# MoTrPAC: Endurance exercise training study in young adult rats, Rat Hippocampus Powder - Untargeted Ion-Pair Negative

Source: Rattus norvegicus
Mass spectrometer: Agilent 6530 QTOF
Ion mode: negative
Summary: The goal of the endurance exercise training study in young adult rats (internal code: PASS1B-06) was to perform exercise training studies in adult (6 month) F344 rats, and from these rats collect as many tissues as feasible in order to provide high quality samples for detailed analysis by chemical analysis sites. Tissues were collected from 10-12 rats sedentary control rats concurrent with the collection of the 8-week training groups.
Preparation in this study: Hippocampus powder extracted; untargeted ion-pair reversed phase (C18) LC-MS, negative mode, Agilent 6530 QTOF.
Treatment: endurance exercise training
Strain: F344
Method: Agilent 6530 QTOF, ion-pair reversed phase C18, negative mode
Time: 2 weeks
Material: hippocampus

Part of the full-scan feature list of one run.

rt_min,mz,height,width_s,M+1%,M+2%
5.63,1096.027,5.4e3,4,-,-
5.70,175.025,4.1e4,10,8,3
5.70,440.106,3.0e4,8,21,5
5.70,134.047,1.3e4,8,-,-
5.70,533.186,1.1e4,7,25,-
5.70,173.009,6.9e3,16,15,-
5.70,326.111,6.6e3,8,17,-
5.70,266.090,5.4e3,7,19,-
5.71,586.098,7.2e3,7,-,-
5.71,493.018,6.5e3,10,33,13
5.71,587.103,4.9e3,7,-,-
5.73,1087.324,8.1e3,6,41,22
5.86,191.020,7.6e3,8,9,-
5.90,617.205,3.4e4,4,28,7
5.90,308.099,2.6e4,6,14,-
5.90,500.125,1.6e4,5,-,-
5.90,639.186,7.1e3,4,-,-
5.91,554.149,3.0e4,4,19,-
5.91,245.043,1.5e4,4,8,-
5.93,406.076,1.7e4,6,-,-
5.95,582.067,9.6e3,4,-,-
5.95,560.140,6.9e3,5,18,13
5.95,722.989,6.1e3,5,-,-
5.95,680.044,5.1e3,5,-,-
5.96,194.947,7.9e4,5,-,-
5.96,96.970,4.8e4,5,-,-
5.96,292.924,3.7e4,5,-,-
5.96,176.936,2.9e4,5,-,-
5.96,390.901,2.5e4,5,-,-
5.96,78.960,1.7e4,5,-,-
5.96,488.878,1.6e4,5,-,-
5.96,586.854,8.8e3,5,-,-
5.96,639.767,6.6e3,5,-,-
6.00,624.801,5.3e3,11,-,-
6.01,412.882,5.1e3,8,-,-
6.06,744.760,5.0e3,9,-,-
6.10,957.970,7.1e3,21,22,6
6.11,134.895,1.1e4,15,-,-
6.18,955.972,1.8e4,21,-,-
6.23,136.892,5.1e3,15,-,-
6.28,519.052,2.1e4,11,17,-
6.28,639.011,6.8e3,13,-,-
6.28,259.023,5.2e3,12,-,-
6.30,801.064,7.3e3,10,22,13
6.40,1010.027,1.4e4,16,24,-
6.58,519.052,5.4e3,8,22,-
6.65,259.023,5.6e3,11,10,-
6.70,431.036,1.0e4,9,17,-
6.73,625.032,7.9e3,8,21,-
6.73,1091.003,6.1e3,6,82,32
6.73,797.044,5.0e3,6,23,-
6.75,343.020,6.6e4,7,7,3
6.75,537.016,3.8e4,8,12,6
6.75,171.007,2.7e4,9,6,-
6.75,709.029,1.8e4,6,16,6
6.75,903.025,1.4e4,6,17,9
6.75,515.034,9.8e3,7,-,-
6.75,1097.019,6.8e3,7,33,14
6.75,925.006,5.3e3,8,22,-
6.75,634.992,5.2e3,8,-,-
6.75,472.063,5.0e3,7,18,-
6.75,918.991,5.0e3,7,25,-
6.75,897.008,4.8e3,6,35,16
6.76,365.002,1.4e4,9,9,-
6.76,731.012,1.3e4,8,16,7
6.76,828.988,7.3e3,8,17,14
6.76,462.978,6.1e3,9,-,-
6.78,558.998,7.0e3,9,18,-
6.81,844.098,8.7e3,4,58,-
6.81,389.095,5.4e3,6,-,-
6.83,500.072,4.4e4,5,20,8
6.83,672.084,3.6e4,4,30,13
6.83,1001.149,1.4e4,3,40,22
6.83,598.048,6.2e3,4,25,-
6.83,927.113,6.1e3,4,27,-
6.83,522.054,6.0e3,4,-,-
6.83,1173.161,5.9e3,3,58,-
6.83,1017.116,5.6e3,4,-,-
6.83,694.067,5.2e3,4,-,-
6.83,516.040,5.2e3,4,-,-
6.83,1152.191,5.1e3,7,-,-
6.83,270.932,4.9e3,5,21,-
6.85,478.090,1.9e5,6,18,8
6.85,807.155,6.1e4,6,30,15
6.85,829.137,1.6e4,5,30,15
6.85,1136.220,1.2e4,5,38,26
6.85,980.171,1.1e4,11,35,25
6.85,823.122,1.1e4,5,28,24
6.85,566.106,9.3e3,6,22,-
6.85,979.167,9.0e3,5,-,-
6.85,1114.235,4.9e3,7,57,-
6.86,651.109,1.8e4,11,27,-
6.86,657.124,9.7e3,13,32,19
6.86,1159.791,6.4e3,6,89,-
6.88,272.089,1.3e4,9,16,-
6.90,306.077,6.6e5,9,15,6
6.90,613.160,3.9e5,8,26,13
6.90,958.190,2.0e4,9,44,23
6.90,976.162,1.0e4,9,38,63
6.91,635.142,2.2e5,10,27,14
6.91,964.206,1.9e4,10,38,24
6.91,733.118,1.4e4,11,28,-
6.91,942.225,9.6e3,9,39,27
6.91,473.102,8.2e3,8,24,19
6.91,406.002,5.6e3,12,-,-
6.91,476.075,5.2e3,12,-,-
6.93,669.079,8.6e3,11,45,54
6.93,747.133,5.5e3,6,25,-
6.95,418.069,1.7e4,8,17,-
6.95,404.051,6.7e3,13,18,-
6.96,328.059,2.1e4,13,14,-
6.96,763.099,1.2e4,7,34,26
6.96,607.132,9.6e3,8,27,-
6.96,1076.199,7.8e3,7,50,38
6.96,755.102,4.8e3,13,31,19
6.98,440.051,2.7e4,9,15,7
6.98,769.116,1.4e4,8,30,21
6.98,881.110,9.2e3,7,26,18
6.98,426.035,6.5e3,13,-,-
6.98,897.074,5.3e3,7,23,22
6.99,574.026,5.6e3,8,32,-
6.99,867.093,5.4e3,8,29,28
7.01,536.096,1.3e4,6,21,12
7.01,462.034,5.7e3,10,-,-
7.01,686.018,5.6e3,7,24,17
7.01,568.010,5.1e3,8,-,-
7.14,1010.212,5.2e3,6,39,-
7.16,796.076,1.3e4,9,29,11
7.18,774.095,5.4e4,7,24,7
7.18,892.120,1.3e4,8,37,-
7.18,834.115,1.1e4,9,34,11
7.18,969.185,7.8e3,9,40,23
7.18,906.137,5.7e3,6,30,-
7.19,760.077,5.5e4,10,25,9
7.19,932.632,8.3e3,7,63,-
7.19,963.157,5.2e3,8,39,16
7.21,662.102,4.5e5,8,25,6
7.21,540.054,2.6e5,8,20,5
7.21,993.657,7.0e4,7,84,-
7.21,1004.647,1.4e4,8,79,-
7.21,662.603,1.1e4,7,-,-
7.21,762.027,9.3e3,9,41,17
7.21,562.036,8.4e3,12,24,-
7.23,698.078,4.8e3,10,-,-
7.24,744.104,3.0e4,11,29,9
7.24,684.084,2.2e4,11,24,8
7.24,725.097,9.3e3,11,35,-
7.24,782.060,7.2e3,13,31,10
7.24,720.053,6.7e3,11,24,38
7.26,644.039,8.5e3,10,25,-
7.28,747.080,5.1e3,12,-,-
7.29,985.152,3.1e4,6,35,11
7.29,922.130,1.5e4,6,34,11
7.29,322.045,6.2e3,10,17,-
7.31,1007.134,1.5e4,6,37,14
7.31,944.113,6.7e3,6,39,-
7.33,582.074,6.2e3,8,19,-
7.51,229.012,6.2e3,11,-,-
7.64,130.944,5.0e3,29,-,-
7.69,482.082,5.7e3,5,14,-
7.71,378.098,2.2e4,7,17,7
7.71,400.080,7.6e3,6,17,-
7.71,704.119,7.5e3,6,29,-
7.73,638.127,1.4e4,7,28,14
7.73,325.015,6.8e3,8,-,-
7.73,660.109,5.2e3,7,27,-
7.74,259.022,6.9e3,8,-,-
7.76,519.051,8.4e3,8,-,-
7.86,605.040,5.2e3,8,24,-
7.88,493.026,2.4e4,7,16,9
7.88,583.058,2.3e4,7,21,7
7.88,929.075,5.7e3,7,32,17
7.89,647.064,1.6e5,6,24,7
7.89,323.029,2.7e4,7,11,-
7.89,669.046,2.3e4,6,25,-
7.89,971.099,1.8e4,5,34,14
7.89,839.042,7.5e3,6,32,11
7.89,449.058,7.2e3,6,19,-
7.89,515.009,7.1e3,7,17,-
7.89,422.955,5.2e3,7,-,-
7.91,993.082,1.6e4,6,35,16
7.91,1015.062,1.2e4,8,31,-
7.91,345.011,1.1e4,7,16,-
7.93,408.006,1.2e4,6,-,-
7.93,754.024,5.9e3,9,-,-
7.98,708.036,6.1e3,4,27,-
7.98,693.025,6.0e3,3,-,-
7.99,671.044,4.0e4,7,24,8
7.99,686.055,3.1e4,6,28,8
7.99,1034.084,5.6e3,5,42,16
7.99,1056.066,5.0e3,4,-,-
8.01,717.035,7.1e3,7,23,-
8.01,1065.068,5.8e3,6,-,-
8.03,695.054,7.1e4,6,28,8
8.03,347.024,3.5e4,6,13,3
8.03,1058.095,3.3e4,6,40,14
8.03,1080.076,2.2e4,6,41,15
8.03,696.094,1.2e4,9,27,-
8.03,1118.068,9.1e3,6,36,-
8.03,1102.056,9.0e3,7,47,20
8.03,1043.084,5.9e3,6,43,22
8.04,710.065,1.9e5,6,27,6
8.04,725.075,1.3e5,5,27,7
8.04,1073.105,6.1e4,6,41,12
8.04,1088.115,4.2e4,5,37,11
8.04,1095.086,3.7e4,6,47,13
8.04,732.046,1.9e4,6,33,10
8.04,1132.076,1.3e4,6,49,19
8.06,362.034,4.0e4,6,15,3
8.06,747.056,3.1e4,6,-,-
8.06,1110.096,2.1e4,6,50,16
8.06,447.007,7.5e3,6,-,-
8.06,817.019,5.4e3,7,39,-
8.16,146.966,1.1e4,24,-,-
8.43,61.989,6.9e3,13,-,-
8.48,1169.121,5.5e3,3,-,-
8.49,709.117,5.9e3,17,-,-
8.49,504.045,5.1e3,13,-,-
8.51,1064.167,1.9e4,11,26,6
8.54,693.119,2.3e6,8,25,6
8.54,1040.183,9.4e5,8,41,12
8.54,445.981,2.4e4,9,29,-
8.54,708.137,1.0e4,8,-,-
8.54,59.960,9.2e3,6,-,-
8.54,1055.199,6.5e3,8,-,-
8.54,59.881,4.8e3,6,-,-
8.56,565.166,3.2e4,7,25,6
8.56,587.149,5.0e3,7,30,-
8.57,346.056,2.8e5,10,13,3
8.57,1062.164,1.6e5,11,39,-
8.57,428.059,3.0e4,13,16,4
8.57,409.052,1.2e4,10,-,-
8.57,1062.665,9.9e3,9,22,-
8.57,791.087,7.3e3,12,31,-
8.59,715.101,1.0e5,12,26,7
8.59,1078.134,1.1e4,13,45,23
8.59,444.029,7.4e3,12,-,-
8.59,1073.155,7.0e3,10,85,-
8.61,1084.144,4.6e4,7,41,12
8.61,431.033,2.5e4,9,13,-
8.61,510.062,8.1e3,14,23,-
8.62,800.078,1.2e4,9,25,10
8.62,737.083,9.4e3,13,28,13
8.62,546.064,7.0e3,5,-,-
8.62,450.040,6.0e3,11,23,-
8.62,513.037,5.8e3,10,25,-
8.62,1100.116,5.2e3,7,-,-
8.62,516.012,5.0e3,10,-,-
8.62,813.073,5.0e3,14,-,-
8.64,1169.122,7.4e3,8,46,-
8.66,980.017,3.4e5,4,23,5
8.66,982.991,2.6e5,4,21,4
8.66,955.971,2.1e4,3,25,-
8.66,1051.946,9.6e3,4,36,-
8.72,146.966,1.1e4,24,-,-
8.72,61.989,6.2e3,26,-,-
8.77,506.157,1.1e4,7,21,11
8.99,506.156,1.6e4,5,18,9
8.99,306.077,7.0e3,5,17,-
9.01,655.109,1.8e4,11,-,-
9.01,958.207,1.6e4,10,38,24
9.01,980.189,9.5e3,12,41,28
9.01,649.095,8.1e3,11,35,21
9.01,940.199,7.3e3,4,35,17
9.02,633.127,9.8e4,10,28,14
9.04,611.146,1.2e6,8,28,14
9.06,711.070,6.6e3,9,39,20
9.11,554.123,7.8e3,6,24,15
9.14,485.102,1.4e4,7,21,15
9.14,1097.252,5.7e3,5,50,31
9.17,1038.022,5.4e3,6,31,-
9.19,146.966,8.6e3,13,-,-
9.22,536.070,1.0e4,7,20,-
9.27,846.158,5.7e3,5,35,-
9.29,613.141,1.6e5,5,25,6
9.29,698.118,1.7e4,5,28,-
9.29,635.123,1.2e4,5,21,-
9.32,604.070,1.3e5,5,19,-
9.32,626.051,1.1e4,5,25,-
9.32,599.194,9.2e3,5,27,-
9.32,689.047,6.7e3,5,-,-
9.32,672.007,5.5e3,4,-,-
9.34,587.029,2.7e4,7,15,7
9.34,1192.105,1.7e4,4,35,-
9.34,1179.194,6.4e3,6,40,-
9.34,1175.066,5.9e3,7,41,-
9.36,565.048,2.6e5,8,18,5
9.36,1170.124,2.5e4,6,42,-
9.36,1153.083,1.3e4,7,42,15
9.37,1172.128,6.8e4,5,39,14
9.37,1131.101,3.3e4,6,39,14
9.37,1194.109,2.2e4,7,40,14
9.39,705.999,7.2e3,5,33,-
9.39,801.098,6.2e3,5,33,-
9.41,606.075,6.6e5,6,21,5
9.41,762.077,1.9e4,7,22,11
9.41,784.059,9.1e3,8,33,12
9.42,803.104,4.3e4,7,28,10
9.42,628.056,2.8e4,9,22,5
9.42,643.116,5.4e3,6,26,-
9.44,825.085,2.1e4,8,26,8
9.44,535.037,7.3e3,7,16,-
9.46,1022.113,6.3e3,9,38,-
9.49,302.099,5.0e3,7,13,-
9.52,371.071,9.1e4,9,14,3
9.52,568.100,4.7e4,6,27,6
9.52,590.082,2.0e4,6,21,4
9.52,765.130,1.8e4,5,28,10
9.52,393.052,1.2e4,7,13,-
9.52,562.084,1.1e4,11,24,8
9.52,1095.043,8.7e3,11,27,10
9.52,584.069,8.5e3,8,19,9
9.54,787.112,2.2e4,6,27,9
9.54,785.104,1.5e4,6,28,-
9.54,1006.124,1.0e4,5,30,12
9.54,809.093,8.6e3,6,36,13
9.54,686.123,8.1e3,8,-,-
9.54,807.086,7.4e3,6,31,-
9.54,781.096,6.9e3,5,37,16
9.54,984.141,6.0e3,5,51,11
9.56,588.074,3.4e4,8,22,-
9.56,174.041,3.2e4,11,10,-
9.59,456.049,5.2e3,5,14,-
9.62,755.094,5.5e3,7,36,-
9.64,1139.116,1.4e4,5,41,12
9.64,643.042,1.0e4,7,24,-
9.64,1161.099,7.7e3,6,44,23
9.66,558.065,1.8e5,7,19,5
9.66,1117.135,1.4e4,6,42,20
9.66,580.046,1.3e4,7,25,-
9.66,525.019,6.8e3,7,17,-
9.66,382.100,6.8e3,6,20,-
9.66,687.050,5.8e3,8,25,14
9.66,834.088,5.0e3,5,23,-
9.66,788.067,4.8e3,5,43,-
9.67,665.068,2.6e4,7,21,11
9.67,1045.052,5.2e3,6,35,15
9.69,1001.088,2.1e4,6,29,10
9.69,1023.069,1.2e4,6,35,14
9.71,885.042,1.3e4,6,30,9
9.71,907.023,9.6e3,5,28,-
9.72,442.017,2.2e4,8,16,3
9.72,846.021,5.5e3,7,32,-
9.74,504.079,5.1e3,6,23,-
9.79,507.140,9.4e3,7,19,11
9.79,620.020,6.4e3,7,26,-
9.81,742.068,5.5e4,6,29,6
9.81,840.035,2.1e4,5,24,10
9.81,862.017,6.7e3,6,28,15
9.81,605.108,5.6e3,6,-,-
9.81,96.961,5.0e3,8,-,-
9.84,784.066,1.6e4,4,38,14
9.84,762.085,1.5e4,5,25,-
9.84,194.928,5.2e3,7,-,-
9.86,686.099,2.7e4,6,26,7
9.86,1124.061,8.3e3,4,33,-
9.86,1082.063,6.5e3,5,32,14
9.87,664.118,4.5e5,6,26,6
9.87,1004.114,3.8e4,5,37,11
9.87,1026.095,1.8e4,5,31,16
9.87,1048.077,5.1e3,5,43,-
9.89,1091.146,3.3e4,6,42,16
9.89,1113.127,8.2e3,7,50,16
9.91,338.989,4.4e4,6,7,3
9.91,678.985,4.2e4,6,14,6
9.91,1106.013,1.7e4,5,26,11
9.91,700.966,1.5e4,6,24,-
9.91,1040.963,1.4e4,5,29,13
9.92,766.018,1.7e5,6,19,7
9.92,426.022,1.2e5,7,15,3
9.92,572.080,4.8e4,7,21,6
9.92,1127.995,2.8e4,6,33,11
9.92,788.000,2.8e4,7,20,6
9.92,1193.045,2.6e4,5,35,9
9.92,1149.977,7.8e3,6,30,11
9.92,999.108,7.1e3,6,28,-
9.94,853.051,9.7e4,6,28,7
9.94,511.000,7.7e3,8,-,-
9.94,809.982,6.1e3,8,27,11
9.96,875.033,2.2e4,8,26,8
9.96,796.028,1.3e4,6,23,9
9.96,448.004,7.9e3,8,15,-
9.96,660.974,6.4e3,5,-,-
9.97,748.008,1.6e4,5,20,10
9.97,780.033,1.0e4,5,28,14
9.97,897.014,5.3e3,7,40,-
10.01,640.031,5.8e3,6,31,-
10.04,191.020,7.9e3,8,9,-
10.27,146.966,8.2e3,17,-,-
10.29,422.088,6.5e3,7,20,10
10.39,1021.175,6.4e3,7,53,18
10.40,673.120,1.3e4,7,35,13
10.40,615.141,9.4e3,5,31,11
10.40,388.061,7.0e3,6,-,-
10.40,289.068,5.6e3,4,-,-
10.40,941.212,5.4e3,4,37,-
10.40,593.158,5.1e3,5,24,-
10.40,146.046,5.0e3,5,-,-
10.42,629.156,3.5e5,5,26,7
10.42,607.174,3.4e5,5,26,7
